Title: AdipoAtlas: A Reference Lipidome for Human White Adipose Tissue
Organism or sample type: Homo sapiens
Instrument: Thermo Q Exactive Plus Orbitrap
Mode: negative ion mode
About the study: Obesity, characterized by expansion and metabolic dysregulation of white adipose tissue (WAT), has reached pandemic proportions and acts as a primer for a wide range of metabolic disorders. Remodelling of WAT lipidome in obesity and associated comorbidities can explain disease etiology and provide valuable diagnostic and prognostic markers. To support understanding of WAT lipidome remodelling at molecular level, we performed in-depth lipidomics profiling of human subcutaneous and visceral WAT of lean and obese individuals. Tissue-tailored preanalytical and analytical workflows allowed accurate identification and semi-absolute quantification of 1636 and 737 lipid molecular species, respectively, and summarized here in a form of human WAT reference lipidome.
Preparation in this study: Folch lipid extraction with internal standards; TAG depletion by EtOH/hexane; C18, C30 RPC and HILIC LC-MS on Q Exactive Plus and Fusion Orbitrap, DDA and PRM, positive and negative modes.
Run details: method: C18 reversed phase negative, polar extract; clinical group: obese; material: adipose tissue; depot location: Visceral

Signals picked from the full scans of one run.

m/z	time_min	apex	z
468.896	1.00	1.5e5	-
295.140	1.00	1.4e5	-
332.922	1.00	1.3e5	-
276.956	1.00	1.2e5	-
179.057	1.00	1.1e5	-
758.866	1.00	1.1e5	-
444.094	1.00	1.1e5	-
232.059	1.00	1.1e5	-
174.002	1.00	9.6e4	-
174.898	1.00	8.8e4	-
996.821	1.00	8.5e4	-
187.022	1.00	8.5e4	-
198.023	1.00	7.5e4	-
319.101	1.00	7.2e4	-
889.826	1.00	7.1e4	-
238.922	1.00	6.4e4	-
387.114	1.00	6.0e4	-
497.334	1.00	5.9e4	-
182.009	1.00	5.9e4	-
168.989	1.00	5.8e4	-
1132.796	1.00	5.4e4	-
487.305	1.00	5.2e4	-
294.983	1.00	5.0e4	-
302.114	1.00	5.0e4	-
223.055	1.00	4.9e4	-
212.056	1.00	4.9e4	-
282.958	1.00	4.8e4	-
363.127	1.00	4.7e4	-
371.901	1.00	3.9e4	-
235.072	1.01	4.1e5	1
360.974	1.01	2.0e5	-
226.072	1.01	1.8e5	-
224.999	1.01	1.6e5	-
251.113	1.01	1.5e5	-
384.250	1.01	1.2e5	-
445.092	1.01	1.2e5	-
112.946	1.01	1.1e5	-
1064.808	1.01	1.0e5	-
171.027	1.01	9.2e4	-
339.166	1.01	8.4e4	-
221.057	1.01	8.0e4	-
213.038	1.01	7.9e4	-
142.996	1.01	7.9e4	-
130.087	1.01	7.8e4	-
719.858	1.01	7.7e4	-
169.050	1.01	5.5e4	-
164.927	1.01	4.6e4	-
322.904	1.01	4.5e4	-
112.988	1.02	2.7e5	-
139.897	1.02	2.0e5	-
428.961	1.02	1.3e5	-
826.854	1.02	1.1e5	-
119.035	1.02	1.0e5	-
112.990	1.02	6.4e4	-
1122.766	1.02	6.1e4	-
113.025	1.02	5.6e4	-
121.913	1.02	5.4e4	-
152.083	1.02	4.0e4	-
124.040	1.02	3.7e4	-
157.012	1.03	9.9e5	1
172.900	1.03	2.4e5	-
292.987	1.03	2.4e5	-
821.839	1.03	9.3e4	-
302.101	1.03	8.7e4	-
195.066	1.03	8.6e4	-
816.824	1.03	8.4e4	-
255.044	1.03	7.3e4	-
278.954	1.03	7.0e4	-
183.027	1.03	6.6e4	-
218.111	1.03	6.0e4	-
962.828	1.03	5.7e4	-
383.192	1.03	4.4e4	-
232.929	1.04	9.5e4	-
160.961	1.04	8.2e4	-
446.091	1.04	6.4e4	-
128.959	1.04	5.5e4	-
861.850	1.04	5.1e4	-
759.367	1.04	4.0e4	-
151.984	1.04	3.8e4	-
237.967	1.05	8.5e4	-
309.057	1.05	5.4e4	-
164.071	1.06	1.8e5	-
215.054	1.06	1.0e5	-
234.927	1.06	5.7e4	-
180.066	1.06	5.5e4	-
147.066	1.07	3.8e5	1
241.069	1.07	2.2e5	-
145.050	1.07	1.7e5	-
112.988	1.07	1.5e5	-
174.899	1.07	9.9e4	-
112.988	1.07	8.7e4	-
285.095	1.07	8.2e4	-
185.043	1.07	6.9e4	-
122.025	1.07	6.3e4	-
189.077	1.07	5.9e4	-
138.913	1.07	5.6e4	-
138.056	1.07	4.6e4	-
1200.783	1.07	4.6e4	-
154.062	1.07	4.5e4	-
154.008	1.07	4.2e4	-
213.015	1.08	5.2e5	-
128.989	1.08	2.6e5	-
228.960	1.08	1.2e5	-
269.939	1.08	1.0e5	-
157.050	1.08	1.0e5	-
141.895	1.08	9.4e4	-
184.098	1.08	8.1e4	-
195.066	1.08	7.5e4	-
253.069	1.08	7.2e4	-
189.057	1.08	6.9e4	-
227.054	1.08	6.7e4	-
133.050	1.08	6.2e4	-
141.894	1.08	6.1e4	-
143.939	1.08	6.0e4	-
241.125	1.08	5.4e4	-
141.056	1.08	4.8e4	-
201.038	1.08	4.7e4	-
165.067	1.08	4.4e4	-
194.014	1.08	4.3e4	-
115.040	1.09	3.4e5	-
196.061	1.09	2.3e5	-
115.021	1.09	1.3e5	-
205.995	1.09	1.3e5	-
150.019	1.09	9.7e4	-
374.221	1.09	7.5e4	-
230.958	1.09	5.2e4	-
768.899	1.09	4.0e4	-
217.108	1.10	4.1e5	-
159.066	1.10	1.9e5	-
129.997	1.10	6.2e4	-
271.166	1.10	6.2e4	-
257.103	1.10	5.8e4	-
261.134	1.10	5.7e4	-
181.050	1.10	5.3e4	-
186.113	1.10	4.5e4	-
285.937	1.10	4.5e4	-
740.846	1.10	4.0e4	-
196.025	1.11	5.9e5	1
161.082	1.11	2.0e5	-
145.000	1.11	1.2e5	-
201.077	1.11	1.0e5	-
283.938	1.11	9.6e4	-
127.040	1.11	8.7e4	-
318.988	1.11	8.2e4	-
131.061	1.11	7.9e4	-
277.011	1.11	5.3e4	-
327.102	1.11	4.9e4	-
690.881	1.11	4.8e4	-
129.056	1.11	3.5e5	-
103.040	1.11	1.7e5	-
260.050	1.11	1.1e5	-
203.092	1.11	8.8e4	-
346.196	1.11	7.9e4	-
183.066	1.11	7.4e4	-
700.911	1.11	6.0e4	-
236.096	1.11	5.5e4	-
113.965	1.11	4.5e4	-
245.103	1.11	4.0e4	-
622.895	1.11	3.8e4	-
191.929	1.11	3.7e4	-
188.039	1.12	1.5e5	-
171.947	1.12	1.3e5	-
564.936	1.12	1.2e5	-
632.924	1.12	9.8e4	-
176.972	1.12	5.2e4	-
146.025	1.12	4.9e4	-
229.069	1.12	4.6e4	-
313.127	1.12	4.6e4	-
158.082	1.12	4.1e4	-
283.955	1.13	1.1e6	1
251.983	1.13	1.0e6	1
174.977	1.13	5.7e5	-
142.051	1.13	2.7e5	-
227.092	1.13	7.1e4	-
206.082	1.13	5.4e4	-
121.041	1.13	5.0e4	-
306.038	1.13	4.1e4	-
276.099	1.13	4.1e4	-
404.915	1.13	4.0e4	-
718.856	1.13	3.9e4	-
114.024	1.13	3.8e4	-
260.932	1.14	1.0e6	1
144.012	1.14	7.1e5	1
315.927	1.14	2.4e5	-
186.077	1.14	2.3e5	-
228.024	1.14	1.5e5	-
496.949	1.14	1.3e5	-
199.059	1.14	8.9e4	-
183.005	1.14	7.8e4	-
257.139	1.14	7.0e4	-
246.143	1.14	6.5e4	-
734.828	1.14	6.1e4	-
317.923	1.14	5.8e4	-
208.073	1.14	5.6e4	-
219.124	1.14	5.5e4	-
170.046	1.14	5.0e4	-
392.911	1.14	4.9e4	-
165.031	1.14	4.6e4	-
450.918	1.14	4.3e4	-
267.961	1.14	4.2e4	-
